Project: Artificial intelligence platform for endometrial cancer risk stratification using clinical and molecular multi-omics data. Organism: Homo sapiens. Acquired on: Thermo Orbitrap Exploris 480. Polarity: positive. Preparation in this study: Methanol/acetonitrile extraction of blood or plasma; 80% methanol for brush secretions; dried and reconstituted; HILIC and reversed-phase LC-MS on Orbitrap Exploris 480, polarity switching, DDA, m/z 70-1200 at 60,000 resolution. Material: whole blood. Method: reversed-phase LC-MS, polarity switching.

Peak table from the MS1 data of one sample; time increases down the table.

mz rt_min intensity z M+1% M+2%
297.133 7.00 4.2e5 - - -
90.091 7.02 2.9e6 - - -
443.184 7.02 2.1e6 1 18 -
528.161 7.02 5.6e5 - - -
373.162 7.02 4.7e5 - - -
333.168 7.02 4.3e5 - - -
75.055 7.03 3.6e6 - - -
228.269 7.03 8.2e5 - - -
272.259 7.03 6.3e5 - - -
367.139 7.03 5.2e5 - - -
468.213 7.03 5.1e5 - - -
76.076 7.04 3.3e6 - - -
209.154 7.04 6.5e5 - - -
489.134 7.04 6.0e5 - - -
469.206 7.04 5.7e5 - - -
214.253 7.04 4.8e5 - - -
467.152 7.05 2.9e6 1 22 -
409.149 7.05 1.5e6 - - -
468.272 7.05 1.4e6 - - -
249.185 7.05 4.8e5 - - -
480.213 7.06 1.0e6 1 34 -
431.126 7.06 6.0e5 - - -
510.319 7.06 5.7e5 - - -
536.334 7.06 4.8e5 - - -
303.232 7.06 4.5e5 - - -
415.152 7.07 4.0e6 1 22 -
807.316 7.07 9.7e5 1 52 -
255.211 7.07 6.1e5 - - -
456.178 7.07 5.7e5 - - -
585.108 7.07 4.2e5 - - -
583.757 7.08 2.3e6 - - -
500.130 7.08 1.6e6 - - -
605.237 7.08 1.6e6 1 44 -
427.160 7.08 1.4e6 1 25 -
307.188 7.08 7.1e5 - - -
394.295 7.08 6.4e5 - - -
272.295 7.09 3.2e6 1 17 -
458.347 7.09 2.8e6 1 27 -
389.268 7.09 2.3e6 - - -
498.355 7.09 4.3e5 - - -
453.167 7.10 5.7e6 1 29 -
119.086 7.10 5.0e6 1 10 -
432.238 7.10 2.7e6 1 27 -
351.214 7.10 1.8e6 - - -
135.080 7.10 1.4e6 - - -
91.054 7.10 7.1e5 - - -
295.118 7.10 7.0e5 - - -
328.230 7.10 6.0e5 - - -
109.101 7.10 4.8e5 - - -
311.204 7.10 4.6e5 - - -
127.112 7.10 4.6e5 - - -
552.329 7.10 4.2e5 - - -
295.260 7.10 4.2e5 - - -
288.253 7.11 4.6e6 1 17 -
412.305 7.11 2.1e6 1 31 -
538.350 7.11 1.5e6 1 31 -
281.139 7.11 1.2e6 - - -
237.149 7.11 8.8e5 - - -
516.295 7.11 7.8e5 - - -
447.310 7.11 6.4e5 - - -
107.086 7.11 6.4e5 - - -
588.431 7.11 5.7e5 - - -
300.199 7.14 1.0e6 - - -
259.167 7.14 8.9e5 - - -
544.405 7.14 6.8e5 - - -
201.164 7.14 6.7e5 - - -
496.339 7.14 5.2e5 - - -
219.174 7.14 4.8e5 - - -
213.086 7.14 4.6e5 - - -
353.230 7.15 1.8e6 1 24 -
512.267 7.15 1.5e6 - - -
295.227 7.15 1.2e6 - - -
339.154 7.15 8.2e5 - - -
1102.310 7.15 7.6e5 - - -
1102.435 7.15 7.4e5 - - -
332.279 7.15 5.0e5 - - -
361.235 7.15 4.2e5 - - -
256.264 7.16 6.7e5 - - -
500.379 7.17 1.1e6 - - -
433.331 7.17 8.6e5 - - -
1102.184 7.17 6.7e5 - - -
556.231 7.17 4.6e5 - - -
373.274 7.18 2.0e6 1 31 -
464.384 7.18 7.8e5 - - -
432.280 7.18 5.6e5 - - -
207.174 7.18 5.6e5 - - -
189.164 7.18 5.4e5 - - -
1086.176 7.18 4.8e5 - - -
355.263 7.19 5.5e6 1 26 -
426.321 7.19 1.6e6 - - -
649.356 7.19 1.5e6 1 41 -
415.320 7.19 1.4e6 - - -
456.353 7.19 1.2e6 - - -
431.277 7.19 1.2e6 - - -
345.144 7.19 1.1e6 - - -
1102.060 7.19 9.1e5 - - -
487.342 7.19 8.5e5 - - -
644.400 7.19 7.3e5 1 37 -
1101.934 7.19 5.8e5 - - -
397.310 7.19 4.8e5 - - -
1086.303 7.19 4.3e5 - - -
453.368 7.20 3.4e6 1 29 -
277.216 7.20 2.5e6 1 24 -
493.361 7.20 1.3e6 1 31 -
529.432 7.20 8.4e5 - - -
266.173 7.20 5.5e5 - - -
1102.559 7.20 5.4e5 - - -
250.178 7.20 5.1e5 - - -
118.117 7.20 4.4e5 - - -
335.219 7.21 3.7e6 1 20 -
312.159 7.21 2.0e6 1 25 -
635.376 7.21 8.8e5 1 43 -
383.331 7.21 7.0e5 - - -
574.242 7.21 5.6e5 - - -
1085.925 7.21 4.9e5 - - -
979.942 7.21 4.7e5 - - -
454.292 7.22 1.8e6 1 36 -
412.327 7.22 1.1e6 - - -
413.136 7.22 4.8e5 - - -
417.282 7.22 4.5e5 - - -
104.107 7.24 4.8e6 - - -
240.232 7.24 3.5e6 1 17 -
104.992 7.24 2.8e6 - - -
118.086 7.24 2.7e6 - - -
343.295 7.24 2.5e6 1 20 -
388.305 7.24 2.4e6 1 26 -
365.277 7.24 1.7e6 - - -
140.105 7.24 1.5e6 - - -
80.948 7.24 1.5e6 - - -
138.089 7.24 1.5e6 - - -
154.120 7.24 1.2e6 - - -
547.159 7.24 1.1e6 - - -
186.995 7.24 9.2e5 - - -
261.131 7.24 8.6e5 - - -
112.896 7.24 8.0e5 - - -
278.209 7.24 4.8e5 - - -
284.973 7.24 4.8e5 - - -
453.188 7.24 4.5e5 - - -
394.295 7.25 3.4e6 1 30 -
272.295 7.25 1.4e6 - - -
332.331 7.25 1.4e6 1 24 -
373.256 7.25 8.6e5 - - -
594.160 7.25 5.0e5 - - -
300.290 7.25 4.2e5 - - -
351.214 7.26 2.0e6 - - -
513.267 7.26 9.1e5 - - -
540.425 7.26 8.8e5 1 33 -
368.301 7.26 7.6e5 - - -
351.274 7.26 6.8e5 - - -
127.112 7.26 6.0e5 - - -
579.263 7.27 1.5e6 1 43 -
839.285 7.27 1.0e6 - - -
560.334 7.27 6.8e5 - - -
315.232 7.27 6.4e5 - - -
510.319 7.27 6.3e5 - - -
542.324 7.27 4.7e5 - - -
450.321 7.28 3.8e6 1 38 -
321.257 7.28 3.0e6 1 28 -
899.635 7.28 2.7e6 1 58 19
488.277 7.28 2.6e6 1 35 -
921.617 7.28 1.8e6 1 48 18
201.164 7.28 1.6e6 - - -
965.581 7.28 1.4e6 1 53 -
943.599 7.28 1.4e6 1 74 -
159.117 7.28 1.3e6 - - -
510.259 7.28 9.6e5 - - -
301.141 7.28 9.0e5 - - -
215.180 7.28 9.0e5 - - -
1083.061 7.28 8.8e5 - - -
817.306 7.28 8.3e5 1 47 -
795.322 7.28 7.7e5 - - -
447.310 7.28 7.1e5 - - -
177.127 7.28 6.7e5 - - -
664.240 7.28 6.7e5 - - -
332.222 7.28 6.5e5 - - -
175.148 7.28 6.5e5 - - -
304.191 7.28 6.1e5 - - -
161.132 7.28 6.0e5 - - -
236.241 7.28 5.0e5 - - -
306.206 7.28 4.5e5 - - -
84.081 7.29 2.6e6 - - -
329.230 7.29 1.5e6 - - -
307.248 7.29 1.3e6 - - -
357.279 7.29 9.0e5 - - -
392.278 7.29 6.2e5 - - -
163.112 7.29 5.5e5 - - -
311.221 7.29 5.5e5 - - -
252.159 7.29 4.9e5 - - -
185.132 7.29 4.3e5 - - -
392.254 7.30 1.0e6 - - -
591.314 7.30 7.8e5 - - -
76.076 7.31 4.0e6 - - -
75.055 7.31 3.9e6 - - -
512.335 7.31 1.7e6 1 33 -
367.209 7.31 8.8e5 - - -
534.316 7.31 6.9e5 - - -
1066.928 7.31 5.4e5 - - -
498.342 7.31 5.0e5 - - -
251.128 7.32 5.5e6 1 16 -
285.204 7.32 2.2e6 - - -
311.185 7.32 1.5e6 - - -
263.222 7.32 1.3e6 - - -
327.216 7.32 5.2e5 - - -
171.149 7.32 4.1e5 - - -
313.102 7.34 5.0e6 1 15 -
282.279 7.34 1.9e6 1 23 -
291.121 7.34 1.9e6 - - -
335.084 7.34 1.9e6 - - -
345.144 7.34 7.4e5 - - -
300.290 7.34 5.1e5 - - -
221.117 7.35 2.9e6 - - -
175.112 7.35 1.4e6 - - -
649.356 7.35 9.5e5 1 32 -
359.183 7.35 7.4e5 - - -
420.061 7.35 7.0e5 - - -
313.141 7.35 6.7e5 - - -
644.400 7.35 6.1e5 - - -
171.117 7.35 6.1e5 - - -
398.080 7.35 5.5e5 - - -
294.206 7.35 5.3e5 - - -
239.102 7.35 5.2e5 - - -
484.363 7.35 4.6e5 - - -
455.296 7.35 4.5e5 - - -
89.060 7.35 4.4e5 - - -
1083.311 7.35 4.4e5 - - -
354.227 7.36 1.5e6 - - -
277.180 7.36 1.1e6 - - -
293.211 7.36 1.1e6 - - -
85.029 7.36 7.7e5 - - -
203.107 7.36 7.0e5 - - -
1082.934 7.36 5.6e5 - - -
333.204 7.36 5.5e5 - - -
295.190 7.36 4.8e5 - - -
469.313 7.36 4.3e5 - - -
241.178 7.37 2.1e6 - - -
554.345 7.37 5.0e5 - - -
219.196 7.37 4.3e5 - - -
464.358 7.37 4.2e5 - - -
349.198 7.38 9.9e5 - - -
1067.053 7.38 5.5e5 - - -
455.315 7.39 2.3e6 1 28 -
425.287 7.39 4.9e5 - - -
140.002 7.39 4.4e5 - - -
271.242 7.40 3.0e6 1 22 -
527.259 7.40 1.1e6 1 27 -
438.321 7.40 4.8e5 - - -
381.261 7.40 4.7e5 - - -
75.055 7.41 4.0e6 - - -
505.277 7.41 3.0e6 1 33 -
330.336 7.41 2.9e6 1 23 -
302.269 7.41 1.8e6 1 22 -
76.039 7.41 1.7e6 - - -
415.321 7.41 1.1e6 1 26 -
104.107 7.42 4.9e6 - - -
90.091 7.42 3.5e6 - - -
562.348 7.42 2.8e6 1 26 -
284.331 7.42 4.7e5 - - -
431.240 7.42 4.4e5 - - -
183.117 7.42 4.3e5 - - -
1082.812 7.45 5.5e5 - - -
560.242 7.45 4.3e5 - - -
522.286 7.46 6.1e6 1 28 6
432.311 7.46 4.2e6 1 28 -
450.321 7.46 2.6e6 1 35 -
339.268 7.46 1.6e6 1 33 -
482.293 7.46 1.3e6 1 47 -
486.265 7.46 1.3e6 1 34 -
495.289 7.46 7.5e5 - - -
321.257 7.46 7.4e5 - - -
629.245 7.46 6.1e5 - - -
500.304 7.46 5.1e5 - - -
544.268 7.47 4.5e6 1 31 -
504.275 7.47 1.8e6 - - -
517.330 7.47 6.3e5 - - -
84.081 7.48 2.4e6 1 8 -
279.232 7.48 1.3e6 - - -
297.242 7.48 5.1e5 - - -
288.254 7.49 3.0e6 - - -
337.235 7.49 2.0e6 1 20 -
330.246 7.49 1.5e6 - - -
286.311 7.49 1.1e6 - - -
415.153 7.49 6.1e5 - - -
303.232 7.49 5.9e5 - - -
270.279 7.50 7.4e5 - - -
311.221 7.51 5.4e5 - - -
76.076 7.52 4.2e6 - - -
335.219 7.52 1.2e6 - - -
258.279 7.52 6.1e5 - - -
354.254 7.52 6.0e5 - - -
98.984 7.52 5.1e5 - - -
469.332 7.52 4.7e5 - - -
132.131 7.52 4.6e5 - - -
345.144 7.52 4.2e5 - - -
326.378 7.52 4.1e5 - - -
215.102 7.54 1.3e6 - - -
295.227 7.54 1.2e6 - - -
118.117 7.54 6.0e5 - - -
534.318 7.54 5.9e5 1 38 -
75.055 7.55 4.2e6 - - -
307.227 7.55 3.1e6 1 19 -
347.219 7.55 1.4e6 - - -
325.237 7.55 1.1e6 - - -
289.216 7.55 9.3e5 - - -
370.204 7.56 4.6e5 - - -
332.316 7.58 3.8e6 1 23 -
242.285 7.58 6.1e5 - - -
299.062 7.58 4.2e5 - - -
323.159 7.59 2.6e6 1 16 -
236.237 7.59 2.3e6 1 21 -
352.225 7.59 2.0e6 - - -
223.064 7.59 1.1e6 - - -
374.207 7.59 1.0e6 - - -
446.326 7.59 6.5e5 - - -
396.189 7.59 4.9e5 - - -
347.159 7.60 1.0e6 - - -
209.190 7.60 4.9e5 - - -
369.141 7.60 4.1e5 - - -
356.262 7.61 1.2e6 - - -
384.311 7.61 4.3e5 - - -
422.326 7.62 4.1e6 1 27 -
474.951 7.62 7.6e5 - - -
339.235 7.62 6.2e5 - - -
132.131 7.62 4.9e5 - - -
440.337 7.63 1.2e6 1 34 -
486.379 7.63 4.5e5 - - -
482.294 7.64 1.1e6 - - -
504.275 7.64 8.2e5 - - -
748.541 7.64 5.1e5 - - -
76.076 7.66 4.3e6 - - -
84.081 7.66 2.6e6 - - -
522.286 7.66 2.5e6 1 37 -
235.170 7.66 2.0e6 - - -
544.268 7.66 1.9e6 1 37 -
500.304 7.66 1.3e6 - - -
538.349 7.66 4.5e5 - - -
249.185 7.67 1.7e6 1 20 -
313.237 7.67 1.1e6 - - -
91.054 7.67 5.6e5 - - -
652.441 7.67 5.4e5 3 80 -
351.214 7.68 3.9e6 1 20 -
353.230 7.68 2.0e6 1 27 -
181.086 7.68 1.1e6 - - -
704.515 7.68 8.4e5 1 37 -
329.232 7.68 7.6e5 - - -
119.086 7.68 6.8e5 - - -
153.091 7.68 4.5e5 - - -
199.096 7.68 4.4e5 - - -
416.316 7.69 2.5e6 1 32 -
433.177 7.69 8.7e5 - - -
438.298 7.69 6.0e5 1 36 -
558.247 7.69 5.5e5 - - -
637.765 7.69 5.3e5 3 84 -
491.230 7.69 4.7e5 - - -
373.196 7.69 4.3e5 - - -
75.055 7.70 4.0e6 - - -
623.090 7.70 8.1e5 3 93 -
459.265 7.70 5.6e5 - - -
288.254 7.71 1.8e6 - - -
223.133 7.71 1.8e6 - - -
107.967 7.71 1.4e6 - - -
660.489 7.71 1.0e6 1 35 -
310.236 7.71 6.8e5 - - -
267.157 7.71 5.1e5 - - -
265.144 7.71 5.1e5 - - -
635.376 7.72 6.3e5 1 37 -
560.373 7.72 4.8e5 - - -
344.243 7.72 4.6e5 - - -
492.308 7.73 1.9e6 - - -
593.739 7.73 1.1e6 3 77 -
608.414 7.73 1.0e6 3 84 -
437.287 7.73 6.0e5 - - -
664.463 7.73 5.6e5 - - -
514.291 7.73 5.6e5 - - -
579.064 7.74 1.2e6 3 104 -
616.463 7.74 1.1e6 1 49 -
435.199 7.74 5.6e5 - - -
132.144 7.74 4.9e5 - - -
859.579 7.74 4.7e5 2 112 -
280.264 7.74 4.3e5 - - -
400.222 7.76 4.1e6 1 20 -
422.204 7.76 2.0e6 1 20 -
360.230 7.76 1.8e6 1 23 -
490.352 7.76 1.3e6 1 25 -
504.314 7.76 8.9e5 - - -
445.295 7.76 8.4e5 1 36 -
500.259 7.76 6.2e5 - - -
355.185 7.76 4.5e5 - - -
507.182 7.76 4.3e5 - - -
302.246 7.76 4.3e5 - - -
245.227 7.76 4.2e5 - - -
471.271 7.77 3.2e6 1 24 -
482.381 7.77 1.8e6 1 23 -
572.436 7.77 1.6e6 1 29 -
564.388 7.77 1.2e6 3 119 -
466.316 7.77 1.1e6 1 47 -
837.563 7.77 6.8e5 - - -
515.236 7.77 4.7e5 - - -
377.167 7.77 4.5e5 - - -
549.712 7.78 1.9e6 3 77 -
449.289 7.78 1.3e6 - - -
